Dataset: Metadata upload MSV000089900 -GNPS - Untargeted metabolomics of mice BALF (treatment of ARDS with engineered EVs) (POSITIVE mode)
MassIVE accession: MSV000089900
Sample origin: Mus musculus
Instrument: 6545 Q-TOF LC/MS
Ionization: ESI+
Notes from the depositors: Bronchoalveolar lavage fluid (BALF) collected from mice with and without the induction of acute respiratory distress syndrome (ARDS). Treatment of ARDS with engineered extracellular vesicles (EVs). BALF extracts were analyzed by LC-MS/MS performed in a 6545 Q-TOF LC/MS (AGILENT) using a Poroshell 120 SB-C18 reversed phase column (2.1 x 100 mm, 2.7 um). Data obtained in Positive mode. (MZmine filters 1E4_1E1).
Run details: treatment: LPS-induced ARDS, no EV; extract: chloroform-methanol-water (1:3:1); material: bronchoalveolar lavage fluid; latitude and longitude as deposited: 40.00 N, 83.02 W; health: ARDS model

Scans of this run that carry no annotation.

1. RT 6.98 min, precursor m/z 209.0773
59.0485 37.8 | 70.9813 22.7 | 84.9578 69.8 | 118.9196 37.6 | 130.9463 23.5 | 137.9122 49.2 |
147.0214 100.0 | 165.0179 18.3 | 176.9591 42.0 | 178.9992 41.4 | 180.9890 27.8 | 190.9627 23.1 |
191.0440 27.6 | 209.0773 99.7

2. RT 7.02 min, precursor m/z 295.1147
111.0039 5.0 | 172.9726 4.3 | 184.9480 3.8 | 186.8983 4.9 | 201.9022 4.1 | 207.0970 18.2 |
226.8960 6.2 | 244.9243 5.3 | 245.0106 5.6 | 249.1063 13.0 | 250.9610 4.8 | 277.1057 5.6 |
278.0985 4.0 | 295.1138 100.0

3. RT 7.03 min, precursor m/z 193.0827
81.0722 25.7 | 84.9582 100.0 | 123.0424 17.5 | 128.9421 31.4 | 131.0054 10.1 | 131.9622 6.1 |
134.9413 34.7 | 150.8790 31.2 | 165.1150 10.2 | 165.8925 36.3 | 170.1068 19.1 | 175.0000 15.2 |
176.1406 19.8 | 193.0814 39.7

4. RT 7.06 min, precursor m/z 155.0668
64.9984 10.3 | 75.0021 7.6 | 76.9978 11.3 | 84.9598 9.8 | 90.9030 36.4 | 90.9778 7.9 |
92.9923 21.6 | 95.0083 100.0 | 106.9539 14.3 | 106.9956 7.2 | 122.9299 7.4 | 123.0023 38.5 |
124.9668 6.9 | 136.9288 7.5

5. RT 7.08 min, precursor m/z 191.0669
84.9594 100.0 | 98.9758 69.8 | 100.9297 40.5 | 100.9918 81.2 | 108.9736 37.2 | 112.9895 50.3 |
120.9530 41.7 | 129.0998 32.2 | 129.9276 63.2 | 130.0141 31.9 | 149.0942 45.2 | 158.9089 41.1 |
182.0665 36.1 | 186.9030 77.7

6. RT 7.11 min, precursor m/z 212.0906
77.0403 5.1 | 94.0622 7.4 | 113.0201 4.2 | 134.9494 4.7 | 179.9223 9.4 | 179.9604 7.2 |
179.9857 11.4 | 180.8728 2.7 | 190.8042 1.1 | 194.0488 8.5 | 194.8521 3.6 | 194.9065 6.3 |
195.8933 2.2 | 212.0876 100.0

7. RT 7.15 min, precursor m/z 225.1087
72.9364 41.9 | 82.0635 17.3 | 84.9577 100.0 | 95.0337 16.8 | 111.0025 24.1 | 134.0250 29.0 |
135.0303 26.6 | 160.9382 21.0 | 161.0236 36.3 | 166.1188 28.7 | 180.9787 20.8 | 188.9320 23.2 |
192.9373 63.8 | 225.1066 69.0

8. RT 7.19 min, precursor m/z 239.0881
84.9574 82.9 | 128.9398 49.0 | 139.0042 57.7 | 151.0730 89.6 | 154.8863 48.3 | 174.9525 76.1 |
184.9209 100.0 | 188.9085 45.5 | 189.9416 35.0 | 193.0805 76.6 | 202.9280 34.9 | 202.9564 46.3 |
221.1601 28.3 | 239.0863 69.3

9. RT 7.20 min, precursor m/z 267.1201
123.0792 9.7 | 179.1036 23.6 | 191.0633 12.0 | 199.9258 8.1 | 202.7958 9.9 | 205.8758 13.5 |
205.9359 7.0 | 206.9548 9.2 | 209.0764 43.2 | 212.9459 5.9 | 216.9396 11.7 | 221.1132 8.6 |
248.8804 5.2 | 267.1193 100.0

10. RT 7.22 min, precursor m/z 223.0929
81.0697 59.6 | 82.9580 54.2 | 84.9579 29.3 | 89.0623 60.6 | 100.9710 50.5 | 102.9499 29.0 |
152.9763 37.3 | 172.9319 100.0 | 172.9853 34.6 | 181.8991 46.0 | 190.9643 31.6 | 205.0782 29.4 |
207.0253 46.5 | 223.0944 29.8

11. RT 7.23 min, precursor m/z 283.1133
58.9532 13.5 | 155.0645 14.3 | 160.9007 13.0 | 189.0234 16.5 | 195.0729 13.6 | 195.0975 44.0 |
195.8734 11.4 | 220.8790 10.7 | 226.8967 12.2 | 232.9677 20.2 | 237.8658 17.4 | 264.9142 11.4 |
265.1015 22.5 | 283.1160 100.0

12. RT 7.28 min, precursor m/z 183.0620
64.9978 23.9 | 71.0102 27.8 | 86.9539 13.5 | 88.9612 8.7 | 103.0116 28.1 | 109.0995 18.3 |
119.0080 24.0 | 119.0840 33.5 | 121.0023 13.4 | 123.0765 12.9 | 133.0198 11.4 | 134.9675 8.0 |
136.9293 100.0 | 138.9132 9.8

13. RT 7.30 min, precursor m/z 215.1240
121.0452 12.6 | 134.9433 11.3 | 136.9298 100.0 | 140.9168 35.6 | 140.9570 14.1 | 151.0626 12.0 |
155.1054 19.7 | 164.9251 11.7 | 165.0408 20.1 | 178.9786 13.1 | 179.9743 15.1 | 183.0525 12.2 |
184.8597 14.6 | 215.1242 70.3

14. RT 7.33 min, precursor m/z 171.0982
70.9786 39.5 | 74.9304 44.5 | 90.9938 12.4 | 105.0063 20.5 | 111.0776 13.3 | 116.9306 19.6 |
120.9528 23.2 | 121.0025 92.1 | 122.9685 100.0 | 127.0033 20.4 | 135.0171 17.0 | 138.9613 77.3 |
139.0233 17.8 | 152.9768 27.2

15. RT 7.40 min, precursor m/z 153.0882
74.9999 18.5 | 77.0166 26.3 | 84.9595 71.1 | 88.9071 35.3 | 88.9507 100.0 | 90.9020 19.4 |
90.9939 24.5 | 104.9586 67.1 | 105.0106 37.1 | 106.9519 28.8 | 120.9529 30.0 | 121.0035 54.4 |
122.9694 81.0 | 130.9482 19.3

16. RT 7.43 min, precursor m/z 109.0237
76.9282 29.5 | 76.9985 3.1 | 79.0142 29.2 | 79.0626 0.8 | 84.9570 12.1 | 84.9884 0.6 |
88.9646 1.1 | 90.9791 13.8 | 92.9829 10.9 | 95.0070 13.6 | 107.0099 5.4 | 109.0234 100.0

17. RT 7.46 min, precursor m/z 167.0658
58.9401 12.5 | 70.9783 11.0 | 84.9589 77.0 | 88.9525 100.0 | 90.9671 22.3 | 102.9295 36.3 |
102.9418 32.4 | 104.9660 11.4 | 105.0090 29.7 | 115.0099 11.4 | 120.9526 38.5 | 135.0174 22.0 |
136.9841 21.4 | 148.9502 15.2

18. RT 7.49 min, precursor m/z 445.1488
233.0672 10.2 | 277.0949 7.9 | 303.1164 2.5 | 321.1174 5.2 | 365.1470 11.5 | 409.1720 100.0 |
410.1758 3.8

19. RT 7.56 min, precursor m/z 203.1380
57.0322 9.1 | 58.0257 9.1 | 71.0833 14.9 | 72.9357 9.6 | 74.9291 17.2 | 84.9608 29.8 |
87.0521 16.7 | 122.9683 52.1 | 142.1198 11.0 | 152.9797 100.0 | 166.9945 27.2 | 170.9865 11.1 |
172.9857 9.3 | 203.1351 9.1

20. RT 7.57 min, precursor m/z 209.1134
55.0545 60.4 | 84.9582 95.5 | 104.9921 54.6 | 116.9278 28.3 | 128.9649 40.1 | 148.9637 26.7 |
160.9163 35.3 | 172.9301 100.0 | 172.9578 32.9 | 176.9244 93.6 | 176.9652 47.0 | 177.0264 30.3 |
181.0672 58.3 | 195.9228 46.2

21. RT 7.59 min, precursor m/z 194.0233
65.0362 6.3 | 106.9530 8.5 | 107.0480 6.2 | 162.0181 4.3 | 174.9131 23.9 | 174.9702 1.0 |
176.0343 14.1 | 177.0245 5.4 | 177.1049 7.5 | 180.1378 2.9 | 194.0235 100.0

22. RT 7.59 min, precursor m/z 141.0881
56.9635 32.1 | 64.9355 21.3 | 76.9279 100.0 | 76.9983 41.7 | 78.9204 20.8 | 79.0125 99.9 |
80.9441 19.3 | 82.9605 19.7 | 94.9566 22.3 | 97.0636 18.2 | 104.9525 30.7 | 109.0220 53.7 |
118.9167 33.0 | 136.9276 19.4

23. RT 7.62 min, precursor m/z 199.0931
83.0849 9.1 | 84.9591 44.4 | 100.9676 8.5 | 108.0237 12.9 | 114.0256 19.9 | 120.9531 38.7 |
148.9466 8.4 | 152.9012 38.0 | 166.9583 100.0 | 167.0501 12.4 | 174.0566 8.7 | 180.9699 7.6 |
184.1091 24.4 | 199.0917 29.3

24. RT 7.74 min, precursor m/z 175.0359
68.9789 8.0 | 84.9592 100.0 | 87.0156 10.9 | 87.0416 20.3 | 98.9443 16.1 | 100.9921 13.1 |
112.9894 8.3 | 116.9618 14.6 | 127.9519 10.0 | 130.9340 8.6 | 142.9487 8.0 | 148.9484 21.2 |
156.9534 13.3 | 156.9970 15.1

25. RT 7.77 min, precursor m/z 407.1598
62.0853 1.5 | 221.0787 3.9 | 282.8169 2.4 | 324.8090 2.4 | 342.8793 4.4 | 345.1294 4.4 |
347.1251 2.6 | 360.9868 3.2 | 374.9717 4.3 | 375.8788 2.1 | 388.8607 6.1 | 388.9005 4.2 |
388.9898 2.8 | 407.1573 100.0

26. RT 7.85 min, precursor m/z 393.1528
86.0977 3.5 | 100.9882 4.8 | 148.0576 3.9 | 202.1092 4.5 | 271.8719 4.8 | 284.0835 11.1 |
347.1776 5.7 | 347.3886 8.4 | 356.8784 3.5 | 361.1838 7.5 | 365.1513 11.3 | 375.0151 6.4 |
375.1647 3.5 | 393.1519 100.0

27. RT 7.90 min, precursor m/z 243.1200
155.1021 7.5 | 164.9414 4.7 | 164.9604 12.3 | 166.9397 3.4 | 168.9080 15.4 | 178.9276 4.2 |
183.0474 7.3 | 192.9337 10.3 | 192.9867 2.7 | 210.8993 7.1 | 210.9767 4.6 | 224.9109 8.2 |
225.8697 2.6 | 243.1194 100.0

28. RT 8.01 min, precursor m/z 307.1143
59.0510 14.0 | 79.0513 19.0 | 115.0098 7.3 | 177.0471 14.8 | 187.0598 8.3 | 210.8233 9.5 |
217.0388 11.4 | 229.0372 9.2 | 238.8947 18.4 | 242.8964 7.2 | 244.9270 7.0 | 270.9083 12.0 |
289.9622 8.3 | 307.1151 100.0

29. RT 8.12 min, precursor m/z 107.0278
74.9304 15.7 | 75.0026 3.9 | 75.0274 1.7 | 77.0172 16.3 | 87.9396 6.4 | 88.9525 9.4 |
93.0094 2.1 | 107.0285 100.0

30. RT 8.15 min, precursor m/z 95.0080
67.0559 2.0 | 74.9981 9.8 | 75.0164 1.4 | 78.9824 4.9 | 80.0087 16.2 | 80.0444 1.4 |
84.9568 8.0 | 92.9906 6.7 | 93.0988 0.8 | 95.0083 100.0

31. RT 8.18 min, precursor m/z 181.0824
84.9601 100.0 | 93.0093 4.8 | 95.0124 5.0 | 113.0948 13.2 | 116.9746 9.9 | 121.0059 11.2 |
122.9716 7.3 | 133.0054 5.2 | 134.8921 3.5 | 134.9402 9.8 | 144.9598 10.8 | 150.9649 4.2 |
162.9380 4.5 | 162.9826 5.5

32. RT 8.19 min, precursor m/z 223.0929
69.0679 19.1 | 84.9599 100.0 | 130.9559 18.6 | 148.9301 24.5 | 172.9330 63.4 | 172.9530 20.5 |
177.0365 38.7 | 177.1237 36.8 | 180.9122 45.7 | 186.9671 21.2 | 190.9429 47.8 | 190.9591 37.4 |
192.9104 58.1 | 223.0931 85.4

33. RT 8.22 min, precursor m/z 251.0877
56.9616 15.7 | 142.9753 10.6 | 163.0688 16.7 | 186.9435 32.0 | 186.9715 13.8 | 188.8949 11.6 |
193.0808 21.2 | 195.9027 27.2 | 199.8816 12.3 | 200.9263 24.4 | 200.9659 17.4 | 218.9370 48.0 |
219.9646 17.8 | 251.0865 100.0

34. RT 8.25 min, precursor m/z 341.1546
157.0089 25.0 | 165.0862 49.2 | 197.0798 19.2 | 207.0944 14.7 | 225.0829 10.5 | 231.0959 14.8 |
253.1403 11.2 | 290.9248 15.5 | 295.0696 15.6 | 295.1899 13.6 | 304.8745 17.9 | 309.0852 12.6 |
323.1092 21.9 | 341.1538 100.0

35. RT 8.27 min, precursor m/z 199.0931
84.9585 100.0 | 85.0654 15.0 | 91.9483 30.0 | 112.9887 17.7 | 117.0309 14.5 | 118.9703 16.7 |
120.9516 62.3 | 137.0357 25.9 | 151.0006 19.6 | 162.9355 12.8 | 166.9566 84.2 | 168.9606 15.9 |
180.9233 14.2 | 199.0906 17.6

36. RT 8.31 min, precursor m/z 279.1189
61.0390 8.4 | 79.0526 8.6 | 120.0798 10.8 | 182.8738 9.8 | 197.8789 9.4 | 214.8775 9.1 |
214.9174 10.3 | 214.9422 9.9 | 224.9121 12.4 | 233.1122 10.8 | 233.8625 9.6 | 248.1039 10.7 |
270.1166 12.1 | 279.1190 100.0

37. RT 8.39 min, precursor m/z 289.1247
189.0208 0.9 | 189.0417 1.2 | 196.9310 4.4 | 199.0864 2.7 | 217.1048 27.2 | 220.8788 2.4 |
230.8478 0.8 | 241.8799 0.8 | 261.0930 8.6 | 289.1238 100.0

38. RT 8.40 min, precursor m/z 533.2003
113.0584 3.8 | 133.0621 3.3 | 173.1304 2.6 | 189.0414 4.1 | 202.1085 2.2 | 207.0712 2.1 |
277.0952 10.1 | 303.1083 11.2 | 304.1102 2.2 | 453.2106 2.6 | 487.0766 3.9 | 497.2232 100.0 |
498.2321 3.5

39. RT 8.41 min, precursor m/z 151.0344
56.9603 8.1 | 73.0026 11.8 | 84.9581 15.5 | 86.9587 37.5 | 88.9968 24.4 | 100.9286 7.3 |
100.9498 12.7 | 103.0136 100.0 | 105.0050 15.6 | 109.9332 6.2 | 118.9649 14.2 | 119.0100 24.1 |
133.0260 42.5 | 133.0631 11.9

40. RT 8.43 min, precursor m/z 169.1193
66.0462 11.3 | 76.9278 9.2 | 88.9317 9.7 | 88.9980 19.2 | 91.0516 7.7 | 91.9657 15.0 |
103.0099 6.9 | 108.9776 25.7 | 118.9213 33.7 | 118.9621 21.5 | 119.0093 36.1 | 133.0256 33.3 |
136.9310 100.0 | 169.1225 8.2

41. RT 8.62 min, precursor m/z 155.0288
69.0330 6.9 | 84.9562 7.1 | 90.9776 4.6 | 95.0070 4.1 | 109.0237 3.1 | 117.9676 6.7 |
122.9294 31.9 | 123.0035 100.0 | 127.0622 4.2 | 136.9300 4.3 | 137.0104 3.1 | 141.0229 3.1 |
145.9597 3.7 | 155.0282 36.5

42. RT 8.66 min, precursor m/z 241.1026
84.9568 17.0 | 88.9782 82.6 | 146.9318 47.8 | 147.0583 15.0 | 153.0168 53.3 | 167.7961 17.6 |
190.9635 16.4 | 196.0815 100.0 | 196.1105 12.6 | 198.1246 31.1 | 213.1337 13.8 | 222.8623 11.9 |
222.9050 21.9 | 241.1027 80.6

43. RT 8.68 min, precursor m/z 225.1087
84.9613 32.6 | 139.8984 30.3 | 146.9617 7.2 | 146.9731 2.0 | 174.9288 2.6 | 179.0247 8.8 |
183.0973 6.6 | 183.9032 14.2 | 189.0147 21.7 | 190.9156 12.5 | 192.9326 3.4 | 206.8242 7.0 |
222.9461 5.8 | 225.1060 100.0

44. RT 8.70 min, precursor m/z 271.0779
80.9222 13.1 | 84.9575 15.7 | 135.0621 19.7 | 196.0809 26.5 | 207.0339 11.8 | 220.9224 13.3 |
225.0764 13.2 | 227.1010 10.5 | 238.9641 12.8 | 239.0570 8.8 | 249.1181 29.1 | 252.9053 31.0 |
252.9563 21.8 | 271.0785 100.0

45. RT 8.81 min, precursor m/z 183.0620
56.0825 46.8 | 67.0525 41.2 | 81.0665 45.4 | 106.9800 44.2 | 108.9630 56.5 | 109.0017 28.7 |
132.9804 97.6 | 133.0237 53.5 | 135.0386 30.4 | 136.9301 100.0 | 141.0691 61.2 | 150.9363 42.0 |
175.0031 28.9 | 183.0605 47.6

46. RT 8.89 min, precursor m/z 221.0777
83.0088 33.4 | 83.0823 14.0 | 84.9602 100.0 | 130.0321 28.5 | 134.9448 31.3 | 142.9682 28.2 |
152.9782 20.3 | 156.8932 28.7 | 158.9225 24.9 | 174.8741 25.7 | 177.0235 32.1 | 188.9133 44.3 |
202.9910 19.5 | 221.0769 45.8

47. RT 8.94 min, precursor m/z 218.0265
84.9570 50.2 | 88.0192 22.3 | 96.0789 21.3 | 110.0043 100.0 | 139.0411 84.7 | 154.9574 26.0 |
167.9936 34.2 | 172.1113 34.9 | 181.9145 27.7 | 183.0977 16.9 | 186.0325 37.1 | 200.1763 17.7 |
200.2005 20.3 | 201.8965 57.3

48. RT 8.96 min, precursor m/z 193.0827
84.9583 100.0 | 118.1251 7.3 | 129.0008 21.6 | 131.0069 48.6 | 132.9179 11.2 | 132.9660 5.1 |
135.0422 14.6 | 145.0354 6.0 | 160.9086 12.3 | 160.9645 19.0 | 160.9834 11.9 | 161.0202 78.6 |
161.0853 3.1 | 170.0686 14.3

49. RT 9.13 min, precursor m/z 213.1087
67.0526 41.8 | 84.9594 14.5 | 126.9644 17.9 | 133.0023 23.6 | 135.0504 30.5 | 135.0766 13.2 |
150.9232 61.4 | 169.0653 30.2 | 181.0757 32.1 | 194.9050 16.2 | 194.9660 29.5 | 195.0312 100.0 |
196.0820 19.4 | 200.9401 27.5

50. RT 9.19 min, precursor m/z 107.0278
74.9311 11.4 | 74.9642 2.3 | 75.0032 11.5 | 77.0065 10.4 | 77.0171 15.1 | 78.9520 1.3 |
85.0233 1.4 | 87.9429 4.5 | 89.0185 11.6 | 90.9945 2.9 | 93.0105 2.8 | 107.0281 100.0

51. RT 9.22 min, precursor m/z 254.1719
84.9581 9.1 | 124.9642 4.7 | 130.8901 10.8 | 158.9108 13.7 | 189.9675 12.7 | 190.9060 13.4 |
190.9386 7.1 | 204.8844 10.9 | 218.9389 7.0 | 230.0332 8.5 | 234.9438 6.2 | 235.9308 6.4 |
237.0090 7.7 | 254.1757 100.0

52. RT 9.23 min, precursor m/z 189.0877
74.9324 67.6 | 76.9287 54.3 | 83.0073 54.4 | 84.9580 55.5 | 105.0069 37.0 | 116.9832 100.0 |
127.0193 34.2 | 129.0168 53.7 | 134.9422 62.6 | 140.9365 57.6 | 156.9362 76.9 | 170.9366 70.2 |
171.0118 60.7 | 180.8665 51.1

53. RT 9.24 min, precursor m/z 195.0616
84.9591 100.0 | 116.9835 4.5 | 118.9425 5.0 | 128.9065 10.3 | 128.9623 15.1 | 147.0195 17.1 |
148.9557 9.3 | 150.9554 5.5 | 153.9679 11.7 | 162.9112 15.7 | 162.9562 14.5 | 163.0368 3.6 |
163.0854 5.0 | 175.1260 8.2

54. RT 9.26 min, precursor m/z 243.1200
77.0400 30.1 | 113.0554 5.2 | 178.9513 8.3 | 179.9573 16.0 | 196.9505 4.5 | 206.9193 4.5 |
210.9432 16.5 | 210.9793 9.5 | 211.0250 17.8 | 217.9095 29.7 | 224.8824 5.2 | 224.9163 15.3 |
224.9789 11.5 | 243.1206 100.0

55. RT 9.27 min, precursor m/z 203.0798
80.9443 13.2 | 84.9571 13.1 | 104.9594 19.8 | 120.9500 12.0 | 122.9672 23.0 | 127.0046 28.5 |
128.9584 13.6 | 131.0847 26.8 | 134.9410 16.5 | 138.9592 15.2 | 152.9778 100.0 | 157.0880 17.9 |
166.9959 35.9 | 170.9879 36.8

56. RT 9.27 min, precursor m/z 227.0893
109.0269 13.7 | 151.0707 3.2 | 162.9342 3.4 | 181.9377 8.0 | 194.9361 44.6 | 194.9602 21.8 |
194.9944 12.1 | 195.0474 8.8 | 196.1307 2.1 | 202.8905 8.1 | 209.0107 8.1 | 209.0747 7.8 |
213.1764 9.2 | 227.0864 100.0

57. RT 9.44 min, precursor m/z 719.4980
81.0319 9.3 | 83.0479 12.3 | 99.0428 6.6 | 127.0769 11.0 | 143.0817 5.3 | 149.0924 5.4 |
177.0893 11.5 | 436.9418 5.9 | 507.2627 5.5 | 508.5921 7.9 | 619.5488 7.8 | 668.9302 5.5 |
716.2018 8.0 | 719.4976 100.0

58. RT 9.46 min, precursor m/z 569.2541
69.0323 9.7 | 79.0522 12.6 | 81.0331 13.4 | 81.0670 13.7 | 83.0479 11.6 | 131.0845 16.5 |
135.0792 13.7 | 219.1265 10.8 | 225.1252 12.9 | 281.9175 12.9 | 301.1691 9.9 | 407.9059 10.2 |
447.6829 11.5 | 569.2582 100.0

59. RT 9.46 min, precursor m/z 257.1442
84.9591 25.0 | 101.0620 14.2 | 110.0569 100.0 | 147.1175 13.7 | 159.9016 26.2 | 164.9817 26.1 |
180.0385 15.0 | 182.9276 17.7 | 191.8814 36.1 | 194.8934 18.2 | 200.1793 22.9 | 206.9200 27.0 |
210.1163 27.2 | 221.1172 24.1

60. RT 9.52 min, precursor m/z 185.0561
90.9944 45.7 | 106.9735 40.9 | 117.0283 41.2 | 120.9513 25.9 | 122.9684 100.0 | 135.0209 77.7 |
136.9271 21.9 | 136.9837 95.9 | 137.9093 27.6 | 138.9207 21.3 | 147.0388 17.2 | 152.9012 29.7 |
152.9801 69.2 | 166.9548 50.6
